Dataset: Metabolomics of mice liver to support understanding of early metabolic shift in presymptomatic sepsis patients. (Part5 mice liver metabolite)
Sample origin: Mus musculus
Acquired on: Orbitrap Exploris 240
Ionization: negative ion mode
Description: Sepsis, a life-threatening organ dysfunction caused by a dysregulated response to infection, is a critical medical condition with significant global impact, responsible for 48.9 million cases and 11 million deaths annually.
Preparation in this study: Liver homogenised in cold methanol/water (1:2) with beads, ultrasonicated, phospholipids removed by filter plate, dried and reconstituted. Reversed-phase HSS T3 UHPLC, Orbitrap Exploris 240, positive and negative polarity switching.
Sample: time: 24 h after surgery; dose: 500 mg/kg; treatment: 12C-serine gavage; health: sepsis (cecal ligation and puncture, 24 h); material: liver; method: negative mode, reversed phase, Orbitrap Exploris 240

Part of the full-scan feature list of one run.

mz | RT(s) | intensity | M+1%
189.077 | 421 | 4.9e4 | -
543.317 | 421 | 4.6e4 | -
536.287 | 421 | 4.5e4 | -
137.024 | 422 | 9.6e4 | -
261.134 | 422 | 9.0e4 | -
629.364 | 422 | 7.9e4 | -
559.292 | 422 | 6.6e4 | -
229.108 | 422 | 4.9e4 | -
606.399 | 422 | 1.1e5 | -
241.054 | 422 | 5.6e4 | -
439.293 | 422 | 3.9e4 | -
798.419 | 423 | 2.1e5 | 43
225.008 | 423 | 8.3e4 | -
334.036 | 423 | 4.1e4 | -
557.330 | 424 | 3.0e5 | 31
624.323 | 424 | 2.5e5 | 32
449.241 | 424 | 2.4e5 | 24
485.217 | 424 | 2.1e5 | 28
512.237 | 424 | 1.7e5 | -
546.307 | 424 | 1.4e5 | 36
573.326 | 424 | 1.3e5 | -
556.336 | 424 | 1.1e5 | -
510.331 | 424 | 1.0e5 | -
569.313 | 424 | 8.5e4 | -
508.223 | 424 | 7.0e4 | -
157.087 | 424 | 6.7e4 | -
380.196 | 424 | 4.5e4 | -
483.238 | 424 | 2.2e5 | 29
510.257 | 424 | 1.7e5 | 21
490.267 | 424 | 1.6e5 | -
364.188 | 424 | 1.4e5 | -
447.261 | 424 | 1.3e5 | 30
495.246 | 424 | 1.2e5 | -
392.183 | 424 | 9.8e4 | -
344.219 | 424 | 7.8e4 | -
487.306 | 424 | 7.6e4 | -
182.989 | 424 | 7.5e4 | -
285.080 | 424 | 7.0e4 | -
514.325 | 424 | 6.2e4 | -
399.225 | 424 | 5.4e4 | -
217.108 | 424 | 5.4e4 | -
565.322 | 424 | 4.9e4 | -
499.239 | 424 | 4.7e4 | -
458.212 | 424 | 4.7e4 | -
506.245 | 424 | 4.6e4 | -
493.267 | 425 | 1.6e5 | 26
410.189 | 425 | 1.2e5 | -
463.220 | 425 | 1.2e5 | -
437.207 | 425 | 1.1e5 | -
112.988 | 425 | 6.6e4 | -
405.214 | 425 | 5.0e4 | -
412.186 | 425 | 4.8e4 | -
668.218 | 426 | 2.5e5 | 36
825.419 | 426 | 1.6e5 | 79
230.986 | 426 | 1.2e5 | -
255.088 | 426 | 1.0e5 | -
119.908 | 426 | 5.6e4 | -
175.098 | 426 | 4.5e4 | -
853.421 | 426 | 4.3e4 | -
378.203 | 426 | 1.0e5 | -
146.961 | 426 | 9.7e4 | -
585.258 | 426 | 7.8e4 | -
507.244 | 426 | 4.2e4 | -
471.265 | 427 | 2.0e5 | 28
754.402 | 427 | 8.1e4 | 39
751.898 | 427 | 6.8e4 | -
488.252 | 427 | 6.7e4 | 34
102.934 | 427 | 4.6e4 | -
253.919 | 428 | 9.2e4 | -
962.008 | 428 | 7.3e4 | 127
696.892 | 428 | 6.1e4 | -
408.195 | 428 | 5.1e4 | -
443.288 | 428 | 1.6e5 | 20
192.993 | 428 | 1.3e5 | -
541.285 | 428 | 1.2e5 | -
159.916 | 428 | 8.2e4 | -
473.298 | 428 | 5.6e4 | -
463.270 | 428 | 5.3e4 | -
557.281 | 428 | 4.7e4 | -
427.293 | 428 | 4.4e4 | -
490.288 | 428 | 4.0e4 | -
213.015 | 429 | 5.8e4 | -
84.991 | 429 | 4.5e4 | -
498.330 | 430 | 1.5e5 | 26
486.207 | 430 | 1.4e5 | -
552.319 | 430 | 6.7e4 | -
358.198 | 430 | 4.3e4 | -
591.315 | 430 | 3.9e4 | -
666.207 | 430 | 2.3e5 | 42
615.209 | 430 | 2.0e5 | -
598.219 | 430 | 1.5e5 | 30
626.338 | 430 | 8.4e4 | -
424.243 | 430 | 6.9e4 | -
548.323 | 430 | 6.0e4 | -
101.981 | 430 | 5.9e4 | -
193.051 | 430 | 4.3e4 | -
512.345 | 430 | 4.1e4 | -
588.190 | 431 | 2.6e5 | 30
376.224 | 431 | 2.5e5 | -
485.223 | 431 | 1.8e5 | 23
407.207 | 431 | 1.1e5 | -
415.237 | 431 | 1.1e5 | -
195.103 | 431 | 9.7e4 | -
611.197 | 431 | 9.0e4 | -
371.230 | 431 | 8.6e4 | -
157.087 | 431 | 7.5e4 | -
417.235 | 431 | 7.4e4 | -
434.226 | 431 | 7.4e4 | -
151.113 | 431 | 6.0e4 | -
219.066 | 431 | 4.1e4 | -
514.288 | 432 | 9.5e4 | -
582.276 | 432 | 8.1e4 | -
398.191 | 432 | 7.1e4 | -
621.304 | 432 | 6.0e4 | -
243.124 | 433 | 1.1e5 | -
394.902 | 433 | 1.1e5 | 30
189.113 | 433 | 9.5e4 | -
575.271 | 434 | 9.0e4 | -
301.166 | 434 | 5.9e4 | -
375.166 | 434 | 4.2e4 | -
271.119 | 434 | 3.8e4 | -
406.198 | 434 | 2.7e5 | -
167.108 | 434 | 8.6e4 | -
507.283 | 434 | 5.1e4 | -
185.082 | 435 | 1.8e5 | -
183.005 | 435 | 1.5e5 | -
684.396 | 435 | 1.2e5 | -
360.239 | 435 | 5.8e4 | -
752.383 | 435 | 5.4e4 | -
102.934 | 435 | 5.3e4 | -
249.032 | 436 | 1.1e5 | -
611.414 | 436 | 9.3e4 | -
798.369 | 436 | 6.3e4 | -
504.233 | 436 | 5.5e4 | -
720.353 | 436 | 4.6e4 | -
299.935 | 436 | 2.4e5 | -
390.240 | 436 | 2.1e5 | 21
301.931 | 436 | 7.8e4 | -
247.963 | 436 | 5.3e4 | -
322.941 | 436 | 4.2e4 | -
125.097 | 437 | 1.5e5 | -
332.020 | 437 | 9.9e4 | -
225.025 | 437 | 9.9e4 | -
209.079 | 437 | 8.5e4 | -
287.022 | 437 | 8.3e4 | -
276.994 | 437 | 6.4e4 | -
321.991 | 437 | 6.0e4 | -
299.096 | 437 | 5.8e4 | -
328.026 | 437 | 5.8e4 | -
270.020 | 437 | 5.4e4 | -
224.027 | 438 | 1.1e5 | -
329.927 | 438 | 7.8e4 | -
355.010 | 438 | 5.3e4 | -
429.251 | 438 | 5.1e4 | -
242.038 | 438 | 4.8e4 | -
287.044 | 438 | 4.5e4 | -
230.986 | 438 | 4.0e4 | -
243.036 | 438 | 4.0e4 | -
415.954 | 438 | 9.0e4 | -
431.030 | 438 | 8.7e4 | -
510.330 | 438 | 8.4e4 | -
353.014 | 438 | 6.2e4 | -
155.071 | 438 | 5.6e4 | -
768.416 | 438 | 5.0e4 | -
102.934 | 438 | 4.3e4 | -
255.070 | 439 | 7.0e4 | -
543.244 | 439 | 6.0e4 | -
338.023 | 439 | 4.0e4 | -
348.051 | 440 | 9.8e4 | -
271.166 | 440 | 7.8e4 | -
525.272 | 440 | 5.0e4 | -
717.394 | 440 | 5.4e4 | -
275.150 | 440 | 4.9e4 | -
734.410 | 441 | 9.9e4 | -
145.087 | 441 | 9.8e4 | -
214.145 | 442 | 2.6e5 | -
303.145 | 442 | 7.5e4 | -
231.124 | 442 | 2.7e5 | 10
225.008 | 442 | 8.6e4 | -
579.175 | 443 | 2.2e5 | 27
511.187 | 443 | 2.1e5 | -
501.158 | 443 | 2.0e5 | -
528.177 | 443 | 1.6e5 | -
503.155 | 443 | 7.5e4 | -
357.196 | 443 | 6.1e4 | -
255.062 | 444 | 1.0e5 | -
371.255 | 444 | 9.2e4 | -
199.098 | 444 | 5.3e4 | -
671.435 | 444 | 2.5e5 | 34
241.039 | 444 | 2.2e5 | -
739.422 | 444 | 1.1e5 | -
224.027 | 444 | 1.1e5 | -
661.406 | 444 | 9.7e4 | -
241.073 | 444 | 9.5e4 | -
385.961 | 444 | 8.6e4 | -
688.427 | 444 | 7.9e4 | -
225.025 | 444 | 7.6e4 | -
502.221 | 444 | 3.9e4 | -
185.082 | 445 | 1.4e5 | -
434.233 | 445 | 8.0e4 | -
102.934 | 445 | 4.6e4 | -
485.280 | 446 | 2.9e5 | 23
599.274 | 446 | 2.6e5 | 29
521.257 | 446 | 2.0e5 | -
548.276 | 446 | 1.5e5 | 34
523.254 | 446 | 7.5e4 | -
544.264 | 446 | 6.7e4 | -
213.113 | 446 | 5.2e4 | -
273.134 | 446 | 5.0e4 | -
210.077 | 446 | 7.6e4 | -
251.129 | 446 | 6.0e4 | -
243.171 | 446 | 5.3e4 | -
331.140 | 446 | 3.8e4 | -
301.023 | 448 | 2.1e5 | 13
431.030 | 448 | 1.4e5 | 32
415.954 | 448 | 9.5e4 | 30
403.198 | 448 | 5.4e4 | -
416.277 | 448 | 1.7e5 | 22
431.229 | 448 | 1.0e5 | -
370.271 | 448 | 9.9e4 | -
386.230 | 448 | 5.0e4 | -
152.035 | 448 | 4.1e4 | -
501.330 | 448 | 3.8e4 | -
102.934 | 449 | 4.5e4 | -
165.979 | 450 | 2.3e5 | -
159.103 | 450 | 4.6e4 | -
512.269 | 451 | 1.4e5 | 38
241.039 | 451 | 1.1e5 | -
287.044 | 451 | 8.1e4 | -
168.103 | 451 | 7.9e4 | -
289.166 | 451 | 4.7e4 | -
231.103 | 452 | 8.4e4 | -
435.958 | 452 | 5.4e4 | -
185.118 | 452 | 1.2e5 | -
269.086 | 452 | 6.2e4 | -
294.065 | 453 | 8.3e4 | -
188.951 | 453 | 6.5e4 | -
352.853 | 454 | 1.9e5 | -
529.802 | 454 | 9.9e4 | -
338.874 | 454 | 5.8e4 | -
417.213 | 454 | 8.9e4 | -
257.176 | 454 | 4.3e4 | -
250.976 | 455 | 2.3e5 | -
134.988 | 455 | 1.3e5 | -
102.933 | 455 | 5.0e4 | -
345.155 | 456 | 1.4e5 | -
152.035 | 456 | 8.5e4 | -
287.150 | 456 | 6.9e4 | -
159.103 | 457 | 6.0e4 | -
251.096 | 458 | 5.6e4 | -
225.113 | 458 | 4.5e4 | -
271.155 | 458 | 3.8e4 | -
221.082 | 458 | 1.1e5 | -
283.155 | 458 | 6.9e4 | -
239.129 | 459 | 3.8e4 | -
325.166 | 460 | 4.5e4 | -
431.229 | 461 | 2.8e5 | 23
413.191 | 461 | 6.1e4 | -
241.145 | 461 | 3.9e4 | -
329.085 | 462 | 1.5e5 | -
373.045 | 462 | 1.3e5 | 35
143.935 | 462 | 6.8e4 | -
505.049 | 462 | 4.8e4 | -
102.934 | 462 | 6.0e4 | -
415.233 | 462 | 5.2e4 | -
442.167 | 462 | 4.3e4 | -
363.042 | 463 | 9.3e4 | -
175.942 | 463 | 3.9e4 | -
199.134 | 464 | 2.0e5 | -
387.099 | 464 | 1.6e5 | -
197.963 | 464 | 1.3e5 | -
315.058 | 464 | 1.2e5 | -
249.113 | 464 | 1.0e5 | -
173.118 | 464 | 9.0e4 | -
429.051 | 464 | 8.9e4 | -
433.104 | 464 | 6.5e4 | -
429.110 | 464 | 4.1e4 | -
293.177 | 464 | 3.9e4 | -
298.047 | 464 | 2.1e5 | -
329.233 | 464 | 2.0e5 | 18
281.027 | 464 | 1.5e5 | -
299.043 | 464 | 1.3e5 | -
405.942 | 464 | 9.9e4 | -
227.129 | 464 | 9.8e4 | -
223.028 | 464 | 9.6e4 | -
754.739 | 464 | 6.1e4 | -
301.166 | 464 | 5.8e4 | -
489.973 | 464 | 4.9e4 | -
426.952 | 464 | 4.6e4 | -
411.980 | 464 | 4.2e4 | -
211.134 | 465 | 4.9e4 | -
294.184 | 465 | 4.1e4 | -
359.171 | 465 | 3.8e4 | -
426.968 | 466 | 1.3e5 | -
416.207 | 466 | 8.4e4 | -
348.220 | 466 | 7.3e4 | -
253.145 | 467 | 1.3e5 | -
530.866 | 467 | 7.9e4 | -
209.155 | 467 | 4.6e4 | -
459.980 | 468 | 1.7e5 | -
193.087 | 468 | 1.3e5 | -
152.978 | 468 | 4.0e4 | -
316.875 | 469 | 8.1e4 | -
676.797 | 469 | 7.7e4 | -
451.969 | 470 | 2.3e5 | 30
355.029 | 470 | 1.9e5 | -
363.924 | 470 | 1.8e5 | -
371.958 | 470 | 1.6e5 | -
370.003 | 470 | 1.5e5 | -
427.989 | 470 | 1.3e5 | -
365.921 | 470 | 1.2e5 | -
447.980 | 470 | 1.2e5 | -
484.915 | 470 | 1.2e5 | -
377.947 | 470 | 1.1e5 | -
400.972 | 470 | 9.6e4 | -
239.060 | 470 | 9.4e4 | -
321.982 | 470 | 7.6e4 | -
619.766 | 470 | 6.2e4 | -
610.810 | 470 | 5.3e4 | -
309.173 | 470 | 5.3e4 | -
393.894 | 470 | 4.8e4 | -
384.935 | 470 | 6.2e4 | -
325.907 | 470 | 5.1e4 | -
530.792 | 470 | 4.5e4 | -
229.145 | 472 | 1.2e5 | -
447.134 | 472 | 5.3e4 | -
756.740 | 472 | 4.4e4 | -
452.923 | 472 | 5.4e4 | -
686.752 | 473 | 1.0e5 | -
318.872 | 473 | 4.2e4 | -
514.284 | 474 | 6.1e4 | -
315.181 | 474 | 1.1e5 | -
102.933 | 474 | 8.0e4 | -
278.890 | 474 | 4.0e4 | -
420.251 | 475 | 1.2e5 | -
396.891 | 475 | 8.7e4 | -
223.901 | 475 | 6.1e4 | -
341.179 | 475 | 4.4e4 | -
394.817 | 475 | 3.9e4 | -
384.161 | 476 | 1.5e5 | 24
443.949 | 476 | 1.5e5 | -
186.904 | 476 | 9.8e4 | -
98.939 | 476 | 7.3e4 | -
241.914 | 476 | 4.9e4 | -
171.947 | 476 | 4.2e4 | -
174.926 | 476 | 3.9e4 | -
174.951 | 476 | 3.9e4 | -
147.947 | 476 | 3.8e4 | -
411.881 | 476 | 5.9e4 | -
260.917 | 476 | 5.2e4 | -
484.834 | 476 | 4.6e4 | -
462.889 | 477 | 6.7e4 | 36
102.933 | 478 | 6.1e4 | -
102.957 | 478 | 3.8e4 | -
428.070 | 478 | 2.3e5 | -
438.098 | 478 | 2.0e5 | -
407.169 | 478 | 1.0e5 | -
223.134 | 478 | 8.5e4 | -
326.188 | 478 | 4.1e4 | -
462.878 | 479 | 1.2e5 | -
239.067 | 479 | 1.1e5 | -
180.067 | 479 | 6.5e4 | -
476.831 | 479 | 6.1e4 | -
420.037 | 479 | 6.0e4 | -
464.803 | 479 | 5.1e4 | -
435.206 | 480 | 9.8e4 | -
473.836 | 480 | 7.6e4 | -
474.997 | 480 | 4.7e4 | -
327.906 | 480 | 4.0e4 | -
316.948 | 480 | 1.1e5 | -
598.854 | 480 | 5.8e4 | -
327.831 | 480 | 5.4e4 | -
256.921 | 480 | 3.9e4 | -
239.129 | 481 | 2.8e5 | -
476.776 | 481 | 1.7e5 | -
406.847 | 481 | 5.5e4 | -
331.249 | 482 | 2.7e5 | -
195.139 | 482 | 9.3e4 | -
198.932 | 482 | 4.4e4 | -
473.996 | 482 | 1.4e5 | -
463.967 | 482 | 5.2e4 | -
437.222 | 482 | 4.7e4 | -
419.959 | 483 | 2.4e5 | -
373.953 | 483 | 1.1e5 | -
384.861 | 483 | 9.0e4 | -
243.160 | 484 | 1.6e5 | -
194.082 | 484 | 7.1e4 | -
314.848 | 484 | 4.0e4 | -
223.901 | 484 | 7.7e4 | -
690.748 | 484 | 3.8e4 | -
435.206 | 485 | 8.0e4 | -
492.195 | 485 | 4.4e4 | -
147.942 | 485 | 3.8e4 | -
601.323 | 486 | 1.2e5 | -
487.993 | 486 | 6.4e4 | -
183.856 | 486 | 5.5e4 | -
270.208 | 486 | 4.5e4 | -
241.914 | 486 | 4.1e4 | -
380.015 | 487 | 2.7e5 | -
344.038 | 487 | 1.8e5 | -
